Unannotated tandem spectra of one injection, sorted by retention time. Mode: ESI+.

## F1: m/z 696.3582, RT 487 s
```
• 659.2863 — 100
• 637.3019 — 69
• 638.3098 — 44
• 581.2390 — 40
• 582.2440 — 32
• 337.2705 — 32
• 313.1986 — 28
• 660.3015 — 27
• 478.3235 — 27
• 339.2868 — 24
```

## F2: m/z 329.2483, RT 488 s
```
• 270.2311 — 100
• 295.2007 — 90
• 129.0634 — 89
• 135.1112 — 75
• 286.1611 — 75
• 296.1928 — 73
• 313.2329 — 73
• 250.1357 — 72
• 282.1534 — 72
• 95.0760 — 69
```

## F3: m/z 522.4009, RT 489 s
```
• 350.3686 — 100
• 99.0393 — 81
• 339.2852 — 78
• 237.0393 — 69
• 362.2729 — 67
• 142.9341 — 63
• 341.2392 — 60
• 400.2739 — 59
• 451.2034 — 58
• 175.0707 — 56
```

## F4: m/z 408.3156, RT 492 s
```
• 331.2082 — 100
• 184.0743 — 51
• 339.2240 — 48
• 313.1980 — 41
• 130.9963 — 37
• 193.2217 — 35
• 137.0701 — 35
• 122.0518 — 34
• 264.2595 — 33
• 110.0661 — 33
```

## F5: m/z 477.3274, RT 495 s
```
• 363.1659 — 100
• 365.1919 — 71
• 307.1078 — 58
• 251.0428 — 57
• 171.0593 — 54
• 153.0476 — 45
• 95.0825 — 33
• 308.1111 — 33
• 364.1800 — 32
• 335.1058 — 26
```

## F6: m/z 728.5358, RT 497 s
```
• 184.0680 — 100
• 685.2320 — 24
• 337.2718 — 19
• 686.2380 — 14
• 684.2365 — 12
• 669.4413 — 7
• 585.5304 — 6
• 367.2838 — 6
• 668.4865 — 5
• 363.2891 — 5
```

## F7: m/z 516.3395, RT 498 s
```
• 248.1220 — 100
• 456.3089 — 93
• 266.1345 — 60
• 404.2041 — 50
• 457.3072 — 38
• 313.1977 — 29
• 400.2444 — 23
• 295.1905 — 23
• 249.1299 — 21
• 478.3281 — 20
```

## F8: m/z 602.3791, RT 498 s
```
• 357.2249 — 100
• 292.1461 — 99
• 321.2046 — 93
• 600.3521 — 74
• 339.2166 — 70
• 542.3412 — 58
• 557.4406 — 53
• 381.6757 — 52
• 585.7495 — 51
• 465.2358 — 50
```

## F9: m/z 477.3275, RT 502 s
```
• 365.1826 — 100
• 153.0487 — 71
• 307.1089 — 48
• 251.0441 — 47
• 366.1833 — 41
• 305.1668 — 39
• 417.2946 — 32
• 367.3225 — 31
• 381.3021 — 31
• 171.0608 — 31
```

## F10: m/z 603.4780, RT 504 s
```
• 339.2192 — 100
• 357.2299 — 42
• 321.2055 — 41
• 340.2232 — 23
• 341.2255 — 21
• 184.0679 — 18
• 358.2328 — 18
• 322.2177 — 18
• 275.7599 — 14
• 173.0860 — 13
```

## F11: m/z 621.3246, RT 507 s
```
• 509.1862 — 100
• 453.1220 — 49
• 279.1110 — 47
• 510.1797 — 38
• 271.2033 — 33
• 565.2512 — 32
• 280.1091 — 31
• 223.0451 — 22
• 335.1682 — 19
• 566.2510 — 16
```

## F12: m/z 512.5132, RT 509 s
```
• 256.2599 — 100
• 283.2595 — 88
• 284.2614 — 22
• 257.2624 — 13
• 274.2705 — 10
• 311.2884 — 8
• 228.2259 — 6
• 258.2698 — 3
• 102.0826 — 3
• 413.2563 — 3
```

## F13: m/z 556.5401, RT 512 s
```
• 300.2876 — 100
• 283.2604 — 81
• 239.0890 — 32
• 284.2655 — 30
• 494.4801 — 26
• 478.3270 — 25
• 236.1255 — 24
• 154.1940 — 20
• 234.1091 — 20
• 506.4167 — 20
```

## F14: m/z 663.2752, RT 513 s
```
• 184.0675 — 100
• 643.2816 — 72
• 644.2967 — 56
• 522.2899 — 42
• 660.4885 — 40
• 385.2365 — 39
• 403.7284 — 38
• 105.9351 — 37
• 272.2495 — 36
• 366.1381 — 36
```

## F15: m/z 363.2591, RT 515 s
```
• 149.0166 — 100
• 145.0997 — 14
• 106.0314 — 13
• 150.0203 — 12
• 359.2436 — 12
• 142.9341 — 12
• 175.1288 — 12
• 121.0218 — 11
• 323.2279 — 11
• 123.1144 — 11
```

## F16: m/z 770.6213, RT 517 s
```
• 184.0681 — 100
• 413.2644 — 11
• 768.5861 — 7
• 185.0695 — 6
• 385.2332 — 6
• 146.1154 — 6
• 184.0135 — 5
• 391.2859 — 5
• 709.5098 — 4
• 187.0876 — 4
```

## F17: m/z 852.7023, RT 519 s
```
• 184.0685 — 100
• 478.3189 — 13
• 850.6647 — 12
• 366.1244 — 10
• 808.0043 — 9
• 185.0733 — 8
• 508.4880 — 8
• 782.5611 — 7
• 714.5753 — 7
• 397.2785 — 7
```

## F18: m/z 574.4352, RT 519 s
```
• 572.3879 — 100
• 460.2595 — 37
• 512.3775 — 33
• 402.4079 — 31
• 266.1375 — 30
• 331.1678 — 26
• 426.8238 — 24
• 248.1208 — 24
• 406.3191 — 23
• 459.2347 — 23
```

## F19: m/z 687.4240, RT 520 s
```
• 643.2947 — 100
• 663.7571 — 73
• 644.2963 — 55
• 184.0683 — 39
• 339.2890 — 35
• 520.5110 — 35
• 665.2492 — 34
• 204.0825 — 31
• 645.2904 — 29
• 684.9990 — 28
```

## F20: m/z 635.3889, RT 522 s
```
• 565.2410 — 100
• 509.1845 — 90
• 621.3077 — 61
• 335.1782 — 40
• 271.2013 — 31
• 138.0486 — 28
• 320.0565 — 27
• 465.3255 — 27
• 184.0668 — 26
• 269.0959 — 24
```

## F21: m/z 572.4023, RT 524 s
```
• 329.1716 — 100
• 279.1890 — 86
• 277.1737 — 65
• 330.1748 — 42
• 569.3853 — 40
• 278.1724 — 37
• 248.1180 — 31
• 66.9322 — 28
• 125.0467 — 27
• 266.1360 — 27
```

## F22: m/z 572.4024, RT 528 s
```
• 279.1863 — 100
• 329.1678 — 77
• 313.1750 — 63
• 280.2001 — 38
• 133.0777 — 37
• 328.1596 — 37
• 327.1476 — 31
• 330.1712 — 31
• 220.8958 — 29
• 277.1729 — 28
```

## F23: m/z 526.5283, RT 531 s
```
• 270.2762 — 100
• 283.2598 — 64
• 478.3224 — 35
• 284.2574 — 29
• 295.1956 — 29
• 356.2316 — 20
• 224.0953 — 19
• 227.0985 — 19
• 256.2632 — 18
• 271.2686 — 18
```

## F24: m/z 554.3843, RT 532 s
```
• 552.3397 — 100
• 552.8112 — 93
• 236.1288 — 89
• 283.1667 — 73
• 422.7883 — 65
• 191.0430 — 63
• 192.1363 — 62
• 506.3670 — 58
• 249.1358 — 57
• 380.2152 — 57
```

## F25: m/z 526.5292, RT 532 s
```
• 270.2742 — 100
• 283.2574 — 73
• 271.2751 — 57
• 478.3261 — 57
• 284.2635 — 36
• 286.1373 — 36
• 357.2461 — 34
• 194.0827 — 32
• 348.2484 — 32
• 163.0129 — 32
```

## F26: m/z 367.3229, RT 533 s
```
• 144.1378 — 100
• 147.1149 — 97
• 205.1257 — 95
• 333.2036 — 92
• 207.9249 — 90
• 312.2160 — 90
• 127.0324 — 89
• 164.9749 — 87
• 119.0532 — 81
• 284.2930 — 81
```

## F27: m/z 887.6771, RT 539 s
```
• 883.6160 — 100
• 307.1009 — 86
• 184.0709 — 85
• 474.7939 — 77
• 477.3142 — 77
• 494.2856 — 74
• 497.3601 — 74
• 504.3595 — 74
• 579.8947 — 74
• 309.0953 — 73
```

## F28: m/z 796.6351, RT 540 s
```
• 184.0682 — 100
• 219.1695 — 14
• 413.2655 — 11
• 173.0737 — 10
• 395.3111 — 9
• 794.6068 — 9
• 626.2309 — 6
• 149.0176 — 6
• 138.0500 — 6
• 728.5241 — 6
```

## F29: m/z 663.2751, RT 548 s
```
• 660.4660 — 100
• 643.2944 — 65
• 644.2922 — 60
• 659.4528 — 57
• 661.2733 — 50
• 622.3199 — 46
• 543.0667 — 43
• 159.1346 — 39
• 210.1082 — 39
• 623.3577 — 38
```

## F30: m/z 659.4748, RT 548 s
```
• 643.2925 — 100
• 599.4359 — 55
• 465.3295 — 54
• 600.4446 — 31
• 363.3605 — 29
• 223.1434 — 28
• 246.1461 — 27
• 607.3529 — 27
• 384.3896 — 26
• 336.1810 — 25
```

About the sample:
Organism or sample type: Homo sapiens
Instrument: maXis
Sample: clinical group: cystic fibrosis; material: sputum; extract: ethyl acetate then methanol
Project: Old Sputum Longitudinal
